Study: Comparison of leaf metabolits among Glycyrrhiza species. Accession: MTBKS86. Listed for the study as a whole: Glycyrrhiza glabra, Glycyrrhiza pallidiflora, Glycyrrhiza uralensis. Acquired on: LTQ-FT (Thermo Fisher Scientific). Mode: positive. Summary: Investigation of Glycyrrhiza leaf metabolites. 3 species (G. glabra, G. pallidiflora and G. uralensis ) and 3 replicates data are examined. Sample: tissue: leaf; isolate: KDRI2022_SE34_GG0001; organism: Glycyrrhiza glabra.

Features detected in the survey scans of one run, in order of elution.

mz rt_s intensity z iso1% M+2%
913.517 2445 3.2e5 1 56 15
653.312 2446 2.9e5 1 40 10
315.159 2448 1.7e6 1 2 2
315.152 2448 3.7e5 1 10 -
316.163 2448 3.7e5 1 7 -
551.283 2450 2.7e5 1 28 -
587.228 2450 1.7e5 1 27 -
585.212 2452 1.5e5 1 24 13
301.071 2453 2.9e5 1 26 -
371.185 2460 1.7e5 - - -
355.109 2463 4.1e5 1 21 2
355.118 2464 2.9e6 1 17 1
355.114 2464 4.8e5 1 13 2
371.186 2464 2.2e5 1 24 -
355.118 2467 1.9e6 1 26 2
301.071 2474 1.1e6 1 1 1
301.064 2474 3.1e5 1 20 4
302.074 2474 2.3e5 1 6 -
376.038 2474 1.9e5 - - -
301.068 2474 1.7e5 1 27 8
378.035 2474 1.5e5 1 17 31
365.211 2475 1.3e6 - - -
383.221 2476 2.4e6 1 29 4
1069.559 2476 1.0e6 1 56 20
301.071 2476 9.1e5 1 2 1
309.149 2478 2.0e5 1 27 -
366.215 2479 3.1e5 1 12 -
395.222 2479 2.5e5 1 19 -
383.222 2480 3.2e6 1 25 3
383.212 2480 5.9e5 1 24 3
365.202 2480 2.5e5 1 26 -
365.212 2482 1.3e6 1 2 3
400.248 2482 1.7e5 1 30 -
357.133 2488 8.2e5 1 22 3
357.125 2488 2.3e5 1 19 -
376.038 2492 1.6e5 - - -
1123.680 2494 1.7e5 1 66 -
357.170 2501 1.3e6 1 3 4
374.197 2501 5.4e5 1 18 -
730.360 2501 4.0e5 1 37 9
358.173 2501 3.4e5 1 14 -
374.196 2502 4.9e5 1 20 3
357.161 2502 3.4e5 1 24 4
357.166 2502 1.8e5 1 33 26
593.276 2506 6.6e5 1 41 6
355.118 2506 1.6e5 1 15 -
376.038 2506 1.5e5 1 25 89
299.164 2513 3.4e5 1 28 -
430.259 2514 2.2e5 1 30 -
413.233 2514 2.1e5 1 30 -
395.222 2516 3.0e5 1 11 -
609.281 2516 2.2e5 1 40 -
353.102 2517 7.8e5 1 2 5
353.094 2517 1.7e5 1 22 -
357.134 2517 1.7e5 1 18 -
376.038 2517 1.5e5 - - -
1039.549 2522 4.8e5 1 62 17
416.207 2522 3.1e5 1 22 -
677.375 2525 3.1e5 1 32 6
694.402 2527 5.2e5 1 37 7
429.227 2527 1.9e5 - - -
699.357 2529 5.7e5 1 32 7
273.112 2529 3.6e5 1 18 -
330.178 2530 7.1e5 1 11 -
329.172 2530 5.1e5 1 15 15
681.312 2530 1.6e5 1 33 9
329.175 2531 3.3e6 1 18 2
681.343 2531 8.3e5 1 41 10
329.168 2531 7.4e5 1 10 2
273.113 2531 4.5e5 1 14 -
397.238 2531 3.8e5 1 15 -
359.149 2531 3.4e5 1 22 -
698.370 2531 2.7e5 1 34 68
315.159 2531 2.3e5 1 19 -
330.171 2531 1.5e5 1 11 -
259.097 2535 4.7e5 1 2 -
259.092 2535 1.5e5 1 15 -
399.144 2536 4.1e5 1 22 -
383.113 2538 1.9e5 1 19 -
421.162 2539 3.3e5 1 30 -
399.217 2540 1.9e5 1 28 -
416.207 2542 3.7e5 1 25 -
1123.679 2546 1.8e5 1 58 -
355.117 2550 1.7e6 1 27 -
379.191 2550 1.9e5 1 14 -
355.118 2553 2.2e6 1 20 -
355.109 2553 5.5e5 1 18 -
407.185 2557 5.9e5 1 26 3
299.091 2557 1.9e5 1 28 -
425.196 2558 2.3e6 1 30 4
425.184 2558 4.9e5 1 26 3
357.125 2558 3.5e5 1 19 2
425.191 2558 3.1e5 1 36 30
357.133 2559 1.3e6 1 23 1
357.130 2559 1.7e5 1 32 5
257.076 2564 4.2e5 - - -
381.206 2565 7.5e5 1 5 -
381.196 2565 1.7e5 1 28 -
761.406 2565 1.5e5 1 31 -
298.107 2567 1.6e5 - - -
463.209 2570 5.0e5 1 24 -
257.081 2571 3.3e6 1 2 2
257.076 2571 1.5e6 1 11 1
257.079 2571 9.5e5 1 16 7
258.084 2571 7.2e5 1 9 -
257.083 2571 4.6e5 1 15 14
258.080 2571 2.3e5 1 5 -
435.178 2572 3.1e5 1 19 -
397.128 2572 2.5e5 - - -
397.128 2575 5.9e5 - - -
337.107 2575 1.6e5 - - -
407.222 2580 7.2e5 1 30 -
342.142 2580 4.1e5 1 10 -
341.130 2581 4.0e5 1 21 -
442.259 2583 1.8e6 1 33 1
341.138 2583 1.5e6 1 25 3
849.459 2583 7.1e5 1 55 15
447.215 2583 6.3e5 1 36 4
257.082 2583 4.8e5 1 18 -
765.364 2583 4.4e5 1 42 11
341.135 2583 2.5e5 1 24 17
866.486 2583 2.1e5 1 77 24
849.410 2583 1.8e5 1 49 14
871.441 2583 1.5e5 1 55 18
813.438 2584 9.8e5 1 60 18
442.246 2584 3.4e5 1 31 3
813.393 2584 2.9e5 1 47 17
757.375 2584 2.6e5 1 39 11
813.421 2584 2.5e5 1 47 16
309.149 2584 1.6e5 1 29 -
351.159 2587 2.6e5 - - -
679.291 2588 3.1e5 1 53 13
853.454 2588 2.5e5 1 55 24
255.065 2589 4.8e5 1 12 -
421.162 2589 3.8e5 1 26 -
416.207 2589 1.9e5 1 17 -
355.118 2590 3.2e5 1 19 -
271.060 2590 2.9e5 1 14 -
257.082 2594 1.9e5 - - -
285.076 2596 1.1e6 1 24 -
285.070 2596 3.6e5 1 18 -
285.073 2596 1.9e5 - - -
285.076 2597 1.4e6 1 20 1
430.259 2597 2.8e5 1 33 -
413.233 2597 2.7e5 1 16 -
842.485 2597 1.5e5 1 42 -
257.081 2600 2.0e5 1 11 -
1123.680 2605 1.6e5 - - -
371.149 2606 5.9e5 1 22 -
343.155 2609 4.9e5 1 3 5
344.158 2610 1.6e5 - - -
343.146 2610 1.5e5 1 21 -
343.154 2612 6.9e5 1 2 -
774.465 2612 1.5e5 1 45 7
365.211 2616 2.8e5 1 27 -
425.232 2617 3.6e5 1 33 -
395.222 2619 2.7e5 1 18 -
341.138 2620 1.4e6 1 3 -
341.131 2620 4.1e5 1 20 -
342.142 2620 4.0e5 - - -
341.135 2620 2.6e5 1 22 -
315.087 2621 8.9e5 1 2 -
371.149 2621 2.9e5 - - -
315.080 2621 2.2e5 1 17 -
316.090 2622 1.7e5 - - -
488.265 2625 1.5e5 1 22 -
416.207 2628 4.8e5 1 20 -
421.162 2628 2.5e5 1 27 -
429.298 2628 2.5e5 1 16 -
689.351 2630 1.6e5 1 57 -
384.225 2632 2.0e5 1 9 -
383.222 2636 1.7e6 1 27 4
393.206 2636 8.9e5 1 26 3
327.159 2636 5.8e5 1 20 -
388.212 2636 5.7e5 1 17 -
371.185 2636 4.5e5 1 27 -
383.212 2636 3.3e5 1 26 4
383.227 2636 2.2e5 1 25 31
393.196 2636 1.7e5 1 22 5
343.154 2636 1.6e5 1 24 -
371.149 2641 4.6e5 - - -
423.180 2643 2.9e5 1 18 42
371.149 2645 8.3e5 1 24 2
371.140 2645 1.6e5 1 26 -
425.196 2646 6.4e5 1 30 -
383.222 2653 9.5e5 1 26 3
609.281 2653 1.9e5 1 41 -
383.212 2653 1.8e5 1 27 -
341.139 2658 3.4e5 1 28 -
339.123 2664 9.8e5 1 32 1
340.126 2664 3.3e5 - - -
339.115 2664 2.6e5 1 28 2
283.060 2664 1.7e5 1 22 -
423.217 2665 1.8e5 1 19 -
445.199 2665 1.5e5 - - -
339.120 2665 1.5e5 1 35 3
283.061 2666 1.8e5 1 22 -
339.124 2668 5.3e5 - - -
388.212 2670 3.2e5 1 18 -
423.181 2674 5.9e5 1 20 2
